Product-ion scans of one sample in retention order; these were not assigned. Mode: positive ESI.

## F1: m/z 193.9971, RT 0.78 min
58.0658 50
82.0144 326
91.0243 54
100.0248 999
113.9639 40
118.0353 364
123.0408 48
135.0443 127
179.9816 352
188.9914 90

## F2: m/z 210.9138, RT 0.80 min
71.0503 620
123.0809 461
148.9771 526
151.0869 721
182.9582 999
193.1002 498
207.0247 465

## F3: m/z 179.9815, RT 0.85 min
82.0144 366
100.0248 999
118.0353 438
123.0409 52
134.0967 28
141.0510 26
156.9650 41
162.0911 58
174.9754 55
179.9813 320

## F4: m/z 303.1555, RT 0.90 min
97.0764 685
98.0602 573
112.0763 986
113.0731 567
151.0872 700
152.0712 924
167.0710 725
243.1346 999
259.1678 913
271.1295 836

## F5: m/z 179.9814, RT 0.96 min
80.0500 44
82.0144 352
100.0248 999
118.0352 514
123.0400 53
134.0964 154
152.0699 50
162.0913 584
174.9753 63
179.9813 301

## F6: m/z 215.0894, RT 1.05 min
74.0969 61
84.0448 63
95.0489 48
96.0448 52
114.0551 114
126.0550 71
156.0657 49
170.0811 85
173.0924 88
215.0883 999

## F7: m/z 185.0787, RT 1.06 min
74.0971 113
84.0451 57
93.0700 43
102.0917 88
103.0954 78
125.0599 88
126.1279 42
167.0825 44
179.9516 43
185.0786 999

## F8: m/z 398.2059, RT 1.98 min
74.0971 217
190.0478 81
208.0588 296
267.1555 250
285.1218 226
285.1655 413
303.1322 999
303.1728 30
326.1493 91
380.1349 32

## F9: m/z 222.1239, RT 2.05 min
149.0838 133
165.0786 87
176.1074 43
178.0853 91
180.1020 583
204.1021 104
205.0973 53
206.0925 94
207.0998 49
222.1263 999

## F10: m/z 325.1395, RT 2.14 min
74.0969 233
189.0906 219
261.1237 263
262.1071 234
279.1337 319
293.1125 213
307.0879 208
307.1271 424
308.1134 199
325.1381 999

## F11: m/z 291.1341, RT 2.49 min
74.0970 95
136.0759 108
145.1010 89
173.0965 106
218.9438 104
245.1286 146
259.1434 116
263.1381 105
273.1224 160
291.1332 999

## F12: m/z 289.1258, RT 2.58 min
143.0856 38
145.1013 34
159.0803 40
173.0962 57
197.0962 48
201.0916 50
215.1076 48
243.1043 46
271.1025 50
289.1248 999

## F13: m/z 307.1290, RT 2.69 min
124.0759 220
145.1013 234
173.0959 270
201.0909 267
215.1056 238
217.8064 210
243.1020 209
261.1161 338
289.1156 302
307.1269 999

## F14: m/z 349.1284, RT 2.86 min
74.0970 581
201.0909 550
215.1065 642
229.1224 545
243.1022 613
257.1179 602
285.1142 778
303.1296 771
331.1254 999
331.1671 610

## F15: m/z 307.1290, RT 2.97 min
124.0756 255
159.0804 271
173.0962 364
187.1115 262
201.0906 419
215.1061 402
243.1022 332
261.1171 283
289.1145 409
307.1265 999

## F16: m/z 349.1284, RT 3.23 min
185.0954 380
197.0954 348
215.1062 526
229.1223 362
243.1013 411
257.1170 525
285.1126 513
303.1248 680
331.1223 644
349.1324 999

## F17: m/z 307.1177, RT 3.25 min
131.0861 519
145.1008 588
171.1174 498
173.0962 773
187.1125 618
201.0906 852
215.1065 999
243.1020 910
261.1154 852
289.1127 653

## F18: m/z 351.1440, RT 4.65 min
157.1015 375
171.1176 407
199.1115 390
217.1048 543
241.1226 475
245.1173 363
259.1334 388
287.1288 514
305.1393 395
351.1418 999

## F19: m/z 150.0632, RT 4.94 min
105.0339 245
106.0372 799
132.1021 21
150.0632 999

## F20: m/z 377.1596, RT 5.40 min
74.0970 256
201.0913 198
211.1121 195
225.1275 245
253.1223 197
271.1327 268
285.1480 331
313.1432 288
331.1523 231
377.1581 999

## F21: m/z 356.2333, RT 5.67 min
57.0706 86
74.0971 999
107.0860 21
181.0649 590
204.1744 24
220.1147 47
238.1230 175
266.1176 138

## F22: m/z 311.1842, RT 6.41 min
148.0731 217
159.1174 41
175.0843 999
195.1164 49
209.1307 59
237.1275 44
251.1063 48
265.1214 54
284.1738 230
311.1859 662

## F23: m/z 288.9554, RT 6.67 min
63.0003 464
64.9973 986
98.9846 999
125.0001 527
160.9767 198
162.9736 404
224.9658 234
226.9628 114
243.1382 38
288.9556 90

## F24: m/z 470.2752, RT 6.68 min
52.0314 28
57.0706 72
74.0970 999
90.0343 48
94.0417 77
150.0298 44
154.9938 21
216.9381 138
220.9464 79
230.9412 484

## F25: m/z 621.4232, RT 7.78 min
57.0707 31
74.0971 999
75.1001 38
89.9548 32
147.1863 72
183.1626 362
185.1590 110

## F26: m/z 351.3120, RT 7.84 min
57.0706 101
74.0971 999
75.1001 52
109.0650 27
119.0854 40
145.1017 27
157.1002 29
181.0648 232
220.2236 39
238.1223 41

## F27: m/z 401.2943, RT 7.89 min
57.0706 36
74.0970 999
93.0702 37
95.0860 29
121.1021 28
133.1009 32
147.1854 34
171.1169 34
183.1624 105
303.3336 38

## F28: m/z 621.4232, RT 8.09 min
74.0971 999
75.1003 27
120.1093 34
147.1857 90
183.1623 439
184.2336 28
185.1595 117
373.8355 33
417.4950 32
459.0725 29

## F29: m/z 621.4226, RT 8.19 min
74.0970 999
126.1556 36
142.0762 31
147.1858 74
176.8821 32
183.1625 452
185.1599 116
242.0977 32
621.4170 408

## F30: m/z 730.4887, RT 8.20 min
74.0970 999
89.9972 39
129.8812 38
147.1858 129
177.0109 39
183.1625 710
185.1596 143
220.8639 43
220.8852 87
287.1631 39

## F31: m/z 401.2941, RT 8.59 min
74.0971 999
149.0966 23
161.0957 23
183.1618 119
187.1118 26
203.1064 29
216.8452 54
216.8714 134
303.3281 69
374.4479 23

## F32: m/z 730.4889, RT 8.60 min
74.0971 999
115.1245 36
147.1856 130
183.1624 780
185.1586 185
220.7463 57
246.7500 34
292.2296 47
379.2457 36
459.5588 34

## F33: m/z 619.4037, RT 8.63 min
74.0970 332
147.1860 40
154.8452 20
154.8584 14
180.8451 13
183.1625 198
574.7354 17
619.4027 999

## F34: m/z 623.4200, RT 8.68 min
74.0970 999
86.0678 44
89.8912 43
147.1853 72
183.1621 288
185.1596 182
292.2956 45
303.3358 63
557.3483 52

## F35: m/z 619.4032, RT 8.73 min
74.0970 486
183.1447 38
183.1626 204
221.9768 91
274.2349 36
389.2259 42
619.4021 999

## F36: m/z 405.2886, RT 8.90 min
52.0464 50
69.0580 94
74.0971 999
109.0892 167
140.1487 54
176.1314 151
191.9068 57
378.2676 132

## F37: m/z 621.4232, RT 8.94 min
74.0971 999
132.9868 28
147.1856 86
154.9835 31
183.1625 457
185.1602 114
205.2319 28
344.8970 29
391.9686 30

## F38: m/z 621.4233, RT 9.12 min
74.0970 999
147.1855 103
183.1626 659
185.1595 130
190.9648 46
293.7463 47
351.7357 45

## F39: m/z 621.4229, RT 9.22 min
74.0971 999
147.1859 97
183.1624 502
185.1593 107
291.8086 25
532.2889 25

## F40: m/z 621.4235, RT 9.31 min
51.9460 29
61.9742 24
74.0971 999
81.0216 29
147.1853 95
183.1626 455
185.1598 136
254.9801 33
553.1421 31

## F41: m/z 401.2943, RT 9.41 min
57.0708 49
69.0706 37
74.0971 999
95.0858 32
183.1628 128
216.8372 51
216.8630 155
244.9004 28
303.3313 70
343.1313 112

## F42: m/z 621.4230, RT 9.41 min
57.0705 38
74.0971 999
147.1863 69
183.1624 508
185.1600 103
219.7468 83
219.7690 39
303.3094 35
303.3454 42
621.4141 59

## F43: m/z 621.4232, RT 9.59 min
74.0971 999
119.1514 30
147.1856 90
183.1628 473
185.1588 167
201.9549 33
303.3192 39
305.9445 29
594.9396 30
621.4145 79

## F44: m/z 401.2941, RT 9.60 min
74.0970 999
75.9371 28
80.9487 53
95.0863 36
123.0824 29
147.1855 35
183.1626 103
218.1204 142
303.3425 51
343.1316 119

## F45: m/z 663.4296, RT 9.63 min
57.0705 31
74.0971 303
543.3895 56
647.8262 29
663.4361 999

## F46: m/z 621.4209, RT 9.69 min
57.0705 30
74.0971 999
147.1856 66
155.1707 23
183.1622 406
185.1593 108
194.7749 24
289.6849 24
343.2715 23
621.4189 326

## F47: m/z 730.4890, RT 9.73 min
74.0971 999
147.1856 147
183.1624 837
185.1597 149
203.8659 28
243.7715 28
292.2267 56
362.1272 28
605.4176 55
650.4543 55

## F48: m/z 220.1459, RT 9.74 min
68.9094 182
75.9253 175
94.0655 999
121.1009 205
160.1205 261
165.8567 181
172.7873 209
205.1220 855
220.1437 528

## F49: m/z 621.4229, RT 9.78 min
74.0971 999
75.1006 27
147.1854 88
183.1624 421
185.1595 65
195.8233 25
219.0029 95
240.9790 27
339.2127 25
621.4214 148

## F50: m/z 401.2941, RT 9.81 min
57.0706 40
74.0971 999
75.1004 24
80.9483 58
147.1855 29
183.1625 102
218.0980 51
218.1237 66
303.3305 35
343.1305 170

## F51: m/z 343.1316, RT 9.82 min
69.0705 49
74.0969 65
81.0704 47
95.0859 90
109.1019 67
157.1013 55
169.1010 77
183.1155 47
297.2215 52
343.1314 999

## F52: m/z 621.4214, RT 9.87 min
69.0450 31
74.0971 653
75.1003 18
147.1856 43
183.1624 294
185.1595 85
221.0561 18
287.2961 18
436.7181 23
621.4188 999

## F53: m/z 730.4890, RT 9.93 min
74.0971 999
89.8935 36
147.1859 141
183.1624 727
184.1645 47
185.1599 138
220.2191 87
403.2888 44
605.4205 52
650.4531 69

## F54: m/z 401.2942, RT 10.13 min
57.0706 37
74.0971 999
80.9484 95
105.0338 38
130.1471 30
147.1848 34
174.8197 32
183.1624 106
343.1306 298

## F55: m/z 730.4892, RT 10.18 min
61.9883 34
74.0971 999
147.1854 95
183.1626 839
185.1597 140
292.2296 38
337.2871 40
600.8491 35
605.4211 75
650.4496 70

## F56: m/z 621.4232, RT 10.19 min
74.0971 999
147.1859 85
183.1625 496
185.1602 132
218.1150 120
225.9347 27
303.3361 42
362.3310 32
384.9697 29
520.4727 28

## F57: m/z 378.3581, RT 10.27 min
57.0706 124
74.0971 999
81.1002 46
218.9480 113
248.0827 48
303.3230 56

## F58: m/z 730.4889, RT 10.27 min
57.0705 28
65.9984 28
74.0971 999
147.1857 143
183.1624 859
185.1596 141
220.0235 83
292.2235 29
403.2918 37
650.4498 38

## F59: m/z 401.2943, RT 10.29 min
57.0704 31
74.0971 999
80.9484 34
95.0859 28
111.9799 21
147.1855 28
157.2010 20
183.1618 116
303.1344 21
343.1323 123

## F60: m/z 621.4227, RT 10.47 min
74.0970 999
147.1857 98
183.1623 522
185.1592 141
221.7559 31
621.4170 51

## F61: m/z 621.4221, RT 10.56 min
74.0970 999
147.1858 95
183.1624 482
185.1591 131
303.3327 23

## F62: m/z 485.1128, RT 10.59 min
74.0971 201
80.9487 74
82.9460 55
205.7845 53
217.9057 270
303.3181 85
485.1136 999

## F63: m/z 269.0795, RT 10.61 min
142.9387 999
199.1120 26
269.0795 446

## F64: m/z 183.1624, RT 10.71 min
57.0706 106
72.9377 30
74.0970 999
113.9640 126
118.9676 42
131.9744 43
159.9693 21

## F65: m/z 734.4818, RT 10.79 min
74.0970 999
147.1858 125
183.1624 492
184.1668 36
185.1592 466
294.2261 29
296.2226 27
303.3337 60
510.4708 36
641.0736 31

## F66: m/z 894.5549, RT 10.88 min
74.0971 940
147.1855 192
183.1624 999
185.1594 304
217.0028 126
292.2307 80
294.2257 56
401.2934 163
403.2905 242
405.2890 44

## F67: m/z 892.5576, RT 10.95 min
74.0970 728
147.1856 153
183.1624 999
185.1592 118
217.8034 39
292.2282 74
401.2937 220
403.2911 135

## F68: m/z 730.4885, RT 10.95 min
74.0970 870
147.1857 156
183.1624 999
185.1593 191
292.2285 66
294.2255 33
401.2928 26
403.2917 22

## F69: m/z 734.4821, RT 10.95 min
57.0705 20
74.0970 999
75.1002 32
147.1857 134
183.1624 597
184.1671 41
185.1592 545
294.2245 38
303.3333 35
403.2919 23

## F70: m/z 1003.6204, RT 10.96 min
74.0970 611
147.1858 152
183.1622 999
185.1591 262
218.1969 164
294.2256 61
303.3307 71
401.2944 230
403.2917 245
443.2314 44

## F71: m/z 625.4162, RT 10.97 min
74.0970 999
75.1006 26
147.1856 96
183.1621 203
185.1593 357

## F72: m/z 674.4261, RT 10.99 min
57.0707 34
74.0970 999
75.1005 23
147.1856 123
183.1623 696
185.1586 130
292.2286 36
303.3162 32
401.2909 24
654.8782 21

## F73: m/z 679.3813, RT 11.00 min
74.0970 999
96.0788 33
132.0552 409
134.0521 95
183.1622 112
205.1440 64
217.0713 52
241.1202 58
243.1181 39
352.1834 34

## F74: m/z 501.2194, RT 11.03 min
57.0705 46
74.0971 999
102.9574 28
133.0889 43
169.0144 38
218.9557 113
350.9205 33
471.3493 30
489.4649 32

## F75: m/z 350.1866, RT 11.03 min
74.0971 999
95.0862 37
96.0790 163
132.0553 704
204.1315 32

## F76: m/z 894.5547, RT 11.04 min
74.0971 838
147.1857 168
183.1623 999
185.1593 300
217.8188 73
292.2291 85
294.2246 68
401.2943 177
403.2910 240
405.2845 41

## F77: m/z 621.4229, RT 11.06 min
74.0971 999
147.1857 102
183.1624 547
185.1595 132

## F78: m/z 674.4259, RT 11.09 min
74.0971 999
147.1861 95
183.1625 634
185.1598 137
217.0733 69
217.1000 70
292.2280 32
303.3367 35

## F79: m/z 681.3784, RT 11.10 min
74.0970 999
96.0790 51
132.0552 523
134.0522 247
183.1624 104
185.1599 55
205.1447 71
241.1210 52
243.1183 80
352.1839 57

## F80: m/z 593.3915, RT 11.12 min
73.0476 94
74.0971 999
91.0578 143
147.1865 49
183.1624 450
185.1593 131
285.0096 134
299.0625 59
310.3099 73
355.0717 51

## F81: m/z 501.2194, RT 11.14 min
74.0971 999
134.1282 38
150.8708 35
218.9008 124
394.3573 42
401.0456 37

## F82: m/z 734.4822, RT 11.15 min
74.0971 999
75.1002 28
147.1858 129
183.1624 550
184.1653 33
185.1594 526
294.2252 33
303.3273 21

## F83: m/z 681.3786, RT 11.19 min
74.0971 999
75.1003 51
96.0786 43
132.0553 465
134.0523 198
183.1620 63
185.1594 57
205.1440 53
243.1176 50
352.1812 39

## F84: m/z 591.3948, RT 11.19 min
74.0971 999
77.8744 43
183.1625 461
217.0703 303
303.3354 76
416.7626 46
534.0297 45

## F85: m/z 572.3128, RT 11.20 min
74.0970 999
96.0787 107
132.0553 725
134.0522 451
171.1006 49
183.1617 82
185.1584 54
205.1441 85
243.1176 76
303.3376 157

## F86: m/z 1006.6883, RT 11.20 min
73.9298 20
74.0971 999
183.1631 28
386.2728 121
404.2961 26
459.3618 240

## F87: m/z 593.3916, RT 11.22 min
50.9658 37
74.0971 999
147.1853 103
159.1383 35
183.1627 480
185.1593 141
218.2517 183
224.9520 36
303.3330 67
310.3108 55

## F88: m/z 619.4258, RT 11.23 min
74.0971 999
147.1858 115
183.1624 668

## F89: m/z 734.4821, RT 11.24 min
74.0971 999
75.1006 25
147.1856 125
183.1623 491
184.1667 33
185.1593 522
294.2267 40
403.2907 23

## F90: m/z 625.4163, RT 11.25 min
74.0971 999
75.1002 30
147.1860 93
171.0139 25
183.1625 276
185.1594 349
303.3135 27

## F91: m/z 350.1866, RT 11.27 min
73.0812 44
74.0970 999
96.0788 125
132.0553 650
303.3258 68

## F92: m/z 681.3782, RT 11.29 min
74.0971 999
75.1003 49
96.0788 35
132.0553 402
134.0524 149
183.1625 66
185.1591 31
205.1443 56
243.1178 53
352.1849 31

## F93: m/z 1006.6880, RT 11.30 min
74.0970 999
183.1619 31
303.3215 56
386.2736 123
459.3620 192

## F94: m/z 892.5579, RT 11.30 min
74.0970 875
147.1861 163
155.1121 38
183.1624 999
185.1595 131
220.0660 65
292.2281 104
357.3367 37
401.2927 266
403.2899 169

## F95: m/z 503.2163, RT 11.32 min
74.0970 999
115.8753 43
168.1228 46
216.9568 159
216.9832 157
303.3182 77
341.0077 51

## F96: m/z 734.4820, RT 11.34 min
74.0970 999
75.1005 22
147.1857 107
183.1624 528
184.1657 27
185.1593 455
294.2258 43
303.3268 33
332.7403 22
405.2902 24

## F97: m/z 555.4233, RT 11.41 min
74.0969 213
191.8176 65
217.1251 399
278.2940 68
303.3373 68
318.3097 60
442.6912 63
555.4218 999

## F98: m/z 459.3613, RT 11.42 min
57.0706 117
74.0970 999
235.0515 107
291.1140 79
347.1770 100

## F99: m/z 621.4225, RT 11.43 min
74.0971 999
147.1856 105
183.1624 497
185.1597 155
303.3437 29
621.4223 34

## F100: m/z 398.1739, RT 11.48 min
74.0971 123
89.0959 38
96.8955 36
217.1789 255
267.2153 39
303.3033 34
303.3436 41
357.1472 999
398.1763 51

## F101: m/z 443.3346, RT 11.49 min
74.0969 118
171.0143 52
185.0294 124
385.1767 98
443.3367 999

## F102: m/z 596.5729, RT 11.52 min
57.0707 45
74.0971 465
74.9012 23
95.0857 28
210.1853 999
217.2194 113
227.2118 280
303.3308 37
474.4315 53
491.4566 62

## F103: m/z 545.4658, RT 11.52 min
74.0968 98
513.4388 140
545.4725 999

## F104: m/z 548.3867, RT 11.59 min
57.0197 41
57.0707 104
67.9191 40
74.0971 999
117.9878 41
129.9871 45
220.7420 107
331.7272 48
416.7523 42

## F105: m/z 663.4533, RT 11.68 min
55.0284 38
57.0706 221
327.0780 366
383.1403 497
383.1927 34
439.2037 702
495.2660 999
551.3287 346
607.3909 78
663.4626 106

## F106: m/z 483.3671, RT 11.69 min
80.9486 114
105.0229 47
217.0776 305
303.3199 74
303.3565 49
357.1469 663
379.3170 64
437.3613 212
442.3005 122
483.3649 999

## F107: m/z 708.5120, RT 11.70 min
57.0705 149
74.0972 52
327.0788 247
357.1462 67
383.1403 327
439.2028 545
495.2667 999
551.3290 545
607.3899 270
663.4500 81

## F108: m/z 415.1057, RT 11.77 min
80.9484 265
82.9455 34
127.9126 21
218.0645 115
303.3325 32
357.1473 999
398.1707 28

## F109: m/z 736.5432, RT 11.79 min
57.0706 136
74.0971 999
383.1419 46
439.2041 57
495.2661 102
551.3273 48
607.3932 32

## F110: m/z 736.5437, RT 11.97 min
57.0707 130
74.0971 999
108.0423 49
129.9875 47
132.8729 50
357.1483 133
439.2053 83
495.2627 90
607.3900 48
617.6287 48

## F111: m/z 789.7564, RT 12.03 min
56.0502 38
74.0970 139
109.1017 46
154.1227 999
171.1492 941
217.8043 91
303.3145 27
418.3676 42
435.3959 133

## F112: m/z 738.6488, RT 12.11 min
64.9781 36
74.0971 160
82.0703 45
303.3094 67
357.1473 51
381.4532 35
457.3778 576
688.4231 37
719.9914 42
738.6486 999

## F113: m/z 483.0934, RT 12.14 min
80.9485 204
110.1457 37
167.8233 35
303.3032 47
303.3392 43
303.7411 34
357.1010 71
357.1474 999
357.1976 42
398.1744 47

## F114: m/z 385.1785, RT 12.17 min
74.0972 718
77.9285 84
82.8676 79
132.1360 96
385.1813 999

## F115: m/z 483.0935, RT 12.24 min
80.9483 201
90.9773 80
153.9103 37
303.3224 58
357.1472 999
400.9932 39

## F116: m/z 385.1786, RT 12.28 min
74.0970 118
219.8628 438
303.3340 117
333.6544 103
344.6895 108
385.1826 999

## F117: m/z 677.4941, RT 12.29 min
74.0971 999
90.0177 26
132.0565 29
218.7830 123
269.7806 34
357.1476 115
571.8005 32

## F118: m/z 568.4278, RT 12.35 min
64.9783 47
74.0971 999
84.9659 40
90.9771 58
146.1795 41
217.0545 116
217.0809 147
240.0087 44
303.3301 71
371.4165 42

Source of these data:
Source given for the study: environmental samples
Instrument: Q Exactive HF
Preparation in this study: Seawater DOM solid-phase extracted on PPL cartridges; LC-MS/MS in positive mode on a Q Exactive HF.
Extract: PPL solid-phase extraction
Material: seawater dissolved organic matter
Setting: ocean cast 12
Method: LC-MS/MS positive mode, Q Exactive HF
Dataset: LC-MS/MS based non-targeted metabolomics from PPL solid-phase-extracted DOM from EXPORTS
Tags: DOM, LC-MS/MS
MassIVE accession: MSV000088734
